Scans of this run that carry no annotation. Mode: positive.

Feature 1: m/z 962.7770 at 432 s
M/Z: 345.2398, 361.2094, 639.4859, 640.4937, 661.4697, 662.4977, 663.5031, 664.5106, 667.4866, 668.4834
int: 155, 44, 218, 101, 999, 901, 332, 64, 218, 65

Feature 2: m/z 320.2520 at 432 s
M/Z: 81.0705, 83.0854, 95.0847, 107.0838, 121.0995, 123.1162, 135.1188, 139.1123, 177.1597, 247.2415
int: 389, 561, 503, 364, 999, 393, 454, 512, 397, 590

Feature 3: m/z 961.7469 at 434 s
M/Z: 89.0604, 133.0844, 155.0687, 639.4948, 657.4607, 659.4655, 661.4692, 662.4937, 663.5065, 667.4889
int: 48, 126, 58, 142, 75, 52, 999, 617, 309, 131

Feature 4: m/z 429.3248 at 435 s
M/Z: 120.0840, 321.2107, 322.2157, 339.2204, 340.2282, 357.2258, 358.2339, 375.2478
int: 116, 119, 90, 999, 312, 444, 235, 95

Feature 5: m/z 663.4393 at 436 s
M/Z: 87.0457, 89.0587, 102.0674, 124.0784, 133.0856, 144.0782, 146.0952, 177.1128, 188.1043, 663.4294
int: 78, 116, 132, 105, 168, 82, 69, 186, 108, 999

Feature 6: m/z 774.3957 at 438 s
M/Z: 89.0592, 115.0752, 117.0912, 131.0698, 133.0871, 146.0922, 166.0924, 168.1109, 177.1123, 221.1364
int: 405, 162, 465, 183, 999, 193, 171, 190, 631, 214

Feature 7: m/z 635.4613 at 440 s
M/Z: 321.2377, 337.2061, 338.2079, 343.2235, 355.2155, 356.2186, 357.2232, 373.2271, 374.2309, 635.4557
int: 27, 291, 47, 27, 999, 209, 36, 579, 129, 426

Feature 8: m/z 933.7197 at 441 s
M/Z: 343.2230, 355.2196, 635.4562, 636.4589, 637.4616
int: 220, 29, 999, 360, 98

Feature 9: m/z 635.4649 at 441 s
M/Z: 321.2410, 337.2057, 338.2096, 339.2090, 355.2157, 356.2195, 357.2157, 373.2271, 374.2294, 635.4563
int: 25, 394, 83, 22, 999, 195, 22, 680, 147, 473

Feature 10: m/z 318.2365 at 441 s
M/Z: 71.0852, 81.0702, 95.0872, 107.0855, 123.1168, 133.0997, 141.1286, 217.1092, 253.2520, 263.2333
int: 344, 377, 316, 462, 609, 469, 999, 234, 469, 263

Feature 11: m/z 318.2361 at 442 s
M/Z: 83.0862, 91.0543, 95.0854, 97.1031, 107.0874, 109.1017, 123.1166, 133.1013, 141.1264, 281.2450
int: 473, 280, 556, 439, 254, 776, 299, 261, 999, 318

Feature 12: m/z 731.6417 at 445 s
M/Z: 87.0448, 89.0605, 102.0686, 117.0903, 124.0821, 133.0864, 144.0782, 166.0904, 177.1126, 221.1395
int: 258, 442, 282, 252, 302, 999, 235, 193, 919, 261

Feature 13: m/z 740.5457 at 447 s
M/Z: 89.0601, 102.0679, 117.0923, 124.0814, 133.0861, 144.0770, 146.0939, 166.0914, 177.1128, 188.1047
int: 495, 358, 473, 627, 999, 238, 348, 207, 743, 269

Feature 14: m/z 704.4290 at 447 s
M/Z: 87.0447, 89.0598, 102.0688, 117.0912, 124.0816, 131.0731, 133.0861, 177.1144, 221.1385, 265.1620
int: 236, 253, 139, 339, 154, 202, 999, 415, 140, 147

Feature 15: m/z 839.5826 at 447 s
M/Z: 87.0462, 89.0610, 102.0669, 117.0905, 124.0801, 133.0869, 146.0943, 177.1136, 188.1022, 199.1212
int: 279, 413, 212, 269, 281, 999, 284, 307, 379, 220

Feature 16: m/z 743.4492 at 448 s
M/Z: 89.0610, 102.0679, 117.0906, 124.0827, 133.0862, 146.0936, 166.0912, 177.1120, 188.1040, 221.1390
int: 293, 183, 279, 219, 999, 246, 244, 627, 265, 279

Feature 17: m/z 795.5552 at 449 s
M/Z: 87.0438, 89.0598, 102.0685, 117.0923, 124.0812, 133.0862, 146.0965, 166.0916, 177.1135, 221.1431
int: 295, 569, 395, 291, 289, 999, 214, 216, 338, 222

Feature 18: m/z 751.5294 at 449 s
M/Z: 89.0599, 102.0673, 117.0924, 124.0812, 133.0863, 144.0760, 146.0943, 166.0904, 168.1099, 177.1123
int: 696, 480, 213, 392, 999, 203, 306, 251, 279, 432

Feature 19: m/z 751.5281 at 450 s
M/Z: 89.0609, 102.0679, 117.0905, 124.0810, 133.0866, 144.0768, 146.0942, 166.0905, 177.1093, 751.5182
int: 160, 63, 62, 66, 185, 82, 65, 44, 76, 999

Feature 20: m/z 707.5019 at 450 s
M/Z: 73.0280, 87.0451, 89.0610, 102.0687, 117.0924, 133.0865, 144.0790, 155.0992, 177.1126, 251.0797
int: 368, 284, 901, 303, 210, 999, 254, 181, 267, 212

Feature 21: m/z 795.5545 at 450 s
M/Z: 87.0441, 89.0606, 102.0677, 117.0909, 124.0803, 133.0864, 144.0785, 146.0935, 177.1135, 795.5474
int: 151, 189, 97, 147, 79, 455, 76, 79, 291, 999

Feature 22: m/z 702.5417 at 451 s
M/Z: 89.0602, 117.0915, 124.0823, 133.0857, 144.0771, 155.1004, 177.1124, 188.1036, 221.1375, 232.1320
int: 570, 461, 413, 999, 320, 323, 679, 372, 518, 318

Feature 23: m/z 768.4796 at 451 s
M/Z: 89.0610, 102.0676, 117.0921, 124.0801, 133.0863, 146.0940, 166.0906, 177.1111, 188.1019, 276.1561
int: 400, 369, 474, 389, 999, 366, 237, 574, 275, 214

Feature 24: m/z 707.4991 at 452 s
M/Z: 73.0290, 89.0610, 102.0689, 133.0863, 144.0768, 146.0952, 166.0932, 177.1118, 367.2845, 707.4901
int: 64, 98, 79, 205, 51, 56, 79, 120, 157, 999

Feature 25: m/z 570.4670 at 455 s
M/Z: 89.0601, 133.0863, 226.9479, 387.1854, 568.5453
int: 999, 759, 232, 299, 263

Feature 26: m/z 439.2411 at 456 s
M/Z: 112.9923, 319.1945, 320.1982, 337.2050, 338.2107, 339.2051, 341.2080, 355.2164, 356.2125
int: 42, 421, 165, 999, 202, 38, 41, 244, 35

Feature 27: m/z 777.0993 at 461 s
M/Z: 87.0455, 89.0595, 102.0671, 117.0909, 124.0820, 133.0861, 146.0954, 166.0912, 177.1124, 188.1036
int: 207, 393, 234, 434, 278, 999, 355, 182, 570, 280

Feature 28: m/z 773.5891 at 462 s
M/Z: 87.0446, 89.0607, 102.0678, 124.0811, 133.0868, 146.0944, 166.0901, 177.1118, 210.1158, 221.1397
int: 154, 323, 233, 270, 999, 329, 259, 271, 136, 268

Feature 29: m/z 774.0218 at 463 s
M/Z: 89.0605, 117.0910, 124.0811, 133.0862, 144.0783, 146.0923, 166.0913, 177.1127, 210.1178, 221.1382
int: 456, 344, 567, 999, 333, 418, 392, 610, 230, 314

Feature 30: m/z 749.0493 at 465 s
M/Z: 89.0590, 117.0925, 124.0815, 133.0867, 146.0954, 166.0908, 175.1331, 177.1116, 210.1184, 221.1371
int: 255, 292, 317, 999, 230, 178, 209, 480, 280, 177

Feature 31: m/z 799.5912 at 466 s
M/Z: 87.0461, 89.0602, 117.0913, 133.0869, 146.0944, 166.0908, 168.1078, 175.1347, 177.1126, 221.1389
int: 239, 440, 419, 999, 227, 218, 225, 212, 735, 442

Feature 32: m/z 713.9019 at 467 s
M/Z: 89.0605, 102.0685, 117.0912, 124.0797, 133.0863, 146.0948, 155.0989, 166.0895, 177.1125, 232.1277
int: 482, 144, 314, 291, 999, 230, 250, 223, 494, 154

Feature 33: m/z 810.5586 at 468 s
M/Z: 80.0536, 89.0592, 115.0759, 117.0903, 133.0864, 166.0908, 177.1102, 188.1037, 232.1267, 810.5620
int: 267, 409, 279, 572, 648, 311, 551, 297, 269, 999

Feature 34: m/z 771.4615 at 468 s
M/Z: 89.0605, 117.0917, 124.0811, 133.0864, 144.0768, 146.0951, 157.1214, 177.1134, 221.1370, 232.1292
int: 479, 452, 219, 999, 173, 253, 169, 679, 160, 156

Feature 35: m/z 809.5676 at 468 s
M/Z: 89.0597, 102.0680, 115.0717, 124.0824, 133.0847, 144.0764, 166.0947, 177.1116, 190.1200, 809.5605
int: 161, 166, 77, 144, 309, 73, 80, 201, 73, 999

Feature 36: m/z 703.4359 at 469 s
M/Z: 87.0444, 89.0597, 102.0679, 124.0817, 133.0861, 144.0777, 146.0939, 166.0898, 168.1076, 177.1129
int: 252, 456, 350, 316, 999, 306, 241, 418, 252, 660

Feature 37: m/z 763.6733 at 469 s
M/Z: 87.0444, 89.0602, 102.0677, 117.0913, 124.0816, 133.0856, 146.0943, 168.1063, 177.1118, 254.1431
int: 290, 448, 300, 388, 299, 999, 252, 329, 619, 274

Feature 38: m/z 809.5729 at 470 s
M/Z: 73.0288, 89.0601, 117.0891, 124.0814, 133.0859, 144.0739, 146.0951, 177.1122, 190.1232, 193.0455
int: 304, 382, 227, 397, 999, 151, 250, 345, 241, 148

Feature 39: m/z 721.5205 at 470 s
M/Z: 89.0596, 102.0690, 117.0911, 124.0802, 133.0859, 144.0782, 177.1121, 193.1171, 219.1239, 721.5131
int: 411, 143, 191, 268, 611, 148, 348, 111, 120, 999

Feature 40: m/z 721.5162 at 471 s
M/Z: 89.0593, 102.0675, 117.0922, 124.0818, 133.0858, 166.0896, 177.1122, 188.1051, 221.1347, 721.5067
int: 113, 82, 103, 62, 263, 63, 109, 58, 44, 999

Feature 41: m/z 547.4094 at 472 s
M/Z: 131.0725, 150.9657, 168.1087, 293.1795, 294.1799, 311.1910, 312.1923, 315.1717, 329.1997, 330.1996
int: 65, 52, 43, 668, 73, 999, 219, 65, 631, 89

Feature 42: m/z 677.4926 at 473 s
M/Z: 73.0283, 87.0438, 89.0597, 90.0609, 102.0680, 115.0767, 117.0903, 124.0806, 133.0860, 166.0893
int: 263, 194, 374, 149, 399, 140, 401, 319, 999, 486

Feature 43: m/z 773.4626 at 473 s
M/Z: 87.0447, 89.0595, 108.0862, 117.0926, 124.0827, 133.0870, 146.0926, 175.1305, 177.1134, 221.1401
int: 171, 393, 168, 277, 257, 999, 287, 172, 504, 242

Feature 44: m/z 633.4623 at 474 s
M/Z: 89.0613, 124.0804, 133.0879, 143.0703, 177.1125, 221.1413, 311.1912, 633.4562
int: 58, 28, 58, 27, 47, 21, 33, 999

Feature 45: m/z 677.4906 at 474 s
M/Z: 73.0299, 80.0536, 89.0608, 99.0810, 124.0825, 131.0707, 133.0857, 144.0773, 177.1120, 235.7942
int: 251, 349, 751, 255, 586, 259, 999, 514, 453, 550

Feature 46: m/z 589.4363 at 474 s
M/Z: 80.9486, 133.0843, 525.2930
int: 999, 844, 986

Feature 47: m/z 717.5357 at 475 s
M/Z: 89.0602, 102.0680, 117.0923, 124.0809, 133.0860, 166.0912, 168.1095, 177.1126, 210.1164, 221.1395
int: 442, 292, 458, 357, 999, 348, 270, 433, 281, 343

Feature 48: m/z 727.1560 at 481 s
M/Z: 89.0601, 124.0818, 133.0857, 146.0958, 166.0894, 177.1120, 199.1253, 210.1177, 221.1413, 232.1296
int: 225, 290, 999, 193, 366, 408, 177, 182, 181, 260

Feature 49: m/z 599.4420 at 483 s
M/Z: 133.0928, 319.1961, 320.1988, 325.2109, 337.2053, 338.2096, 339.2101, 355.2142
int: 20, 284, 112, 24, 999, 137, 37, 162

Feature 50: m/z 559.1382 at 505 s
M/Z: 80.9492, 128.9506, 133.9746, 225.0583, 227.0404, 301.0583, 370.8291, 559.1320
int: 59, 40, 39, 56, 60, 65, 31, 999

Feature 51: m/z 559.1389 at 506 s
M/Z: 73.0465, 225.0619, 287.0039, 299.0585, 355.0626, 355.1145, 357.0654, 358.0606, 373.1011, 559.1322
int: 17, 28, 21, 29, 18, 17, 54, 16, 20, 999

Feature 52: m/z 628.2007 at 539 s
M/Z: 223.0649, 224.0647, 281.0493, 285.0098, 299.0604, 355.0702, 356.0704, 357.0668, 359.0316, 371.1031
int: 462, 176, 216, 342, 466, 999, 175, 178, 199, 279

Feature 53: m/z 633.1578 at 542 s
M/Z: 74.0487, 281.0523, 299.0640, 355.0700, 356.0728, 357.0682, 359.0759, 361.0224, 373.0982, 633.1490
int: 16, 17, 22, 22, 17, 74, 21, 26, 18, 999

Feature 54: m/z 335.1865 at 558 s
M/Z: 69.0704, 81.0701, 83.0860, 93.0700, 95.0863, 97.1012, 107.0856, 111.0799, 121.1010, 135.1172
int: 786, 578, 999, 884, 586, 798, 523, 550, 628, 635

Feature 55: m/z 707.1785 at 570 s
M/Z: 223.0651, 224.0679, 225.0562, 267.1160, 343.0164, 355.0714, 356.0674, 357.0623, 432.0992, 707.1702
int: 31, 36, 31, 23, 21, 31, 39, 51, 38, 999

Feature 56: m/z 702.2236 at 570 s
M/Z: 223.0657, 285.0134, 299.0584, 355.0715, 356.0691, 357.0667, 359.0246, 371.1020, 429.0883, 430.0918
int: 347, 165, 469, 999, 409, 257, 308, 318, 397, 209

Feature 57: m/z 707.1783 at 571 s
M/Z: 184.8865, 223.0686, 225.0638, 299.0603, 355.0740, 356.0737, 357.0675, 359.0269, 361.0245, 373.0989
int: 496, 463, 415, 811, 841, 999, 611, 475, 409, 778

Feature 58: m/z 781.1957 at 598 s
M/Z: 223.0630, 299.0644, 355.0707, 356.0707, 357.0688, 372.1003, 373.0983, 374.0931, 431.0883, 781.1882
int: 56, 32, 98, 65, 102, 31, 42, 38, 46, 999

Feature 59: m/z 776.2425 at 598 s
M/Z: 223.0638, 281.0500, 299.0636, 355.0697, 356.0706, 357.0721, 359.0322, 371.1000, 372.0991, 429.0922
int: 323, 194, 328, 999, 308, 159, 270, 306, 216, 313

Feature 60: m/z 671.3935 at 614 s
M/Z: 190.1162, 223.0982, 279.1174, 284.8131, 669.3583
int: 877, 841, 780, 999, 694

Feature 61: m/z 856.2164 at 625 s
M/Z: 223.0633, 355.0698, 356.0711, 357.0711, 358.0673, 371.1018, 372.1024, 373.0962, 431.0901, 856.2057
int: 226, 491, 341, 392, 189, 231, 206, 283, 255, 999

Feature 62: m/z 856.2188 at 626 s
M/Z: 225.0638, 299.0684, 355.0680, 356.0719, 357.0666, 358.0684, 371.1048, 372.1048, 373.0961, 429.0863
int: 271, 284, 999, 763, 547, 482, 352, 304, 369, 295

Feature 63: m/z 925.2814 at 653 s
M/Z: 297.0843, 299.0645, 355.0704, 356.0730, 357.0668, 371.1017, 372.1024, 373.0916, 429.0906, 445.1169
int: 238, 374, 999, 519, 195, 999, 281, 232, 596, 188

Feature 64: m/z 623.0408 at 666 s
M/Z: 158.9630, 184.8906, 291.9396, 351.9647, 393.9757, 477.9939, 478.9936, 540.0059, 558.0233, 621.5229
int: 119, 106, 293, 143, 167, 536, 107, 999, 271, 112

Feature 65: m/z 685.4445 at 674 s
M/Z: 685.4357
int: 999

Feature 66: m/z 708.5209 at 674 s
M/Z: 495.2671, 496.2661, 551.3287, 552.3306, 607.3904, 608.3951, 609.3901, 663.4556, 664.4575, 665.4572
int: 578, 148, 820, 386, 999, 546, 111, 782, 538, 84

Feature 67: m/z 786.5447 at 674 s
M/Z: 122.0964, 124.0859, 226.9499, 495.2583, 551.3277, 607.3903, 608.3904, 663.4501, 664.4625, 784.2008
int: 342, 999, 135, 72, 210, 281, 169, 303, 157, 73

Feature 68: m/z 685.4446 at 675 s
M/Z: 685.4356
int: 999

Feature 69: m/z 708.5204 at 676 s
M/Z: 495.2643, 496.2725, 551.3294, 552.3350, 553.3272, 607.3874, 608.3960, 663.4552, 664.4603, 665.4628
int: 467, 113, 760, 383, 95, 999, 379, 743, 315, 160

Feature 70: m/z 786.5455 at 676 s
M/Z: 122.0969, 124.0873, 226.9505, 495.2732, 551.3246, 607.3939, 608.3966, 663.4535, 664.4600, 784.4617
int: 400, 999, 70, 75, 127, 348, 121, 358, 173, 62

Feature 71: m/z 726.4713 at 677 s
M/Z: 685.4363, 686.4395, 687.4416
int: 999, 424, 108

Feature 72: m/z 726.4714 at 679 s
M/Z: 685.4362, 686.4396, 687.4430
int: 999, 527, 108

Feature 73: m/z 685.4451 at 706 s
M/Z: 158.9597, 163.0672, 191.0358, 216.9193, 226.9563, 252.9668, 317.1050, 343.1793, 683.4086, 685.4352
int: 25, 28, 28, 40, 39, 30, 41, 27, 28, 999

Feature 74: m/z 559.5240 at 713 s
M/Z: 80.9466, 90.9755, 123.0830, 132.9869, 158.9666, 195.1020, 209.0789, 216.9213, 226.9519, 307.1571
int: 445, 717, 439, 620, 518, 445, 590, 578, 999, 439

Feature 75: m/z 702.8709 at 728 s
M/Z: 90.9770, 158.9639, 226.9520, 227.9541, 294.9383, 362.9268, 430.9147
int: 49, 140, 999, 41, 71, 232, 140

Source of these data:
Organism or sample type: Homo sapiens
Mass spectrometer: maXis
Preparation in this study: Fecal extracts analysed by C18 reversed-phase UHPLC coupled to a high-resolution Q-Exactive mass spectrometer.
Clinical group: Crohn's disease
Material: feces
Dataset: IBD Severity Part 2 Human Samples
MassIVE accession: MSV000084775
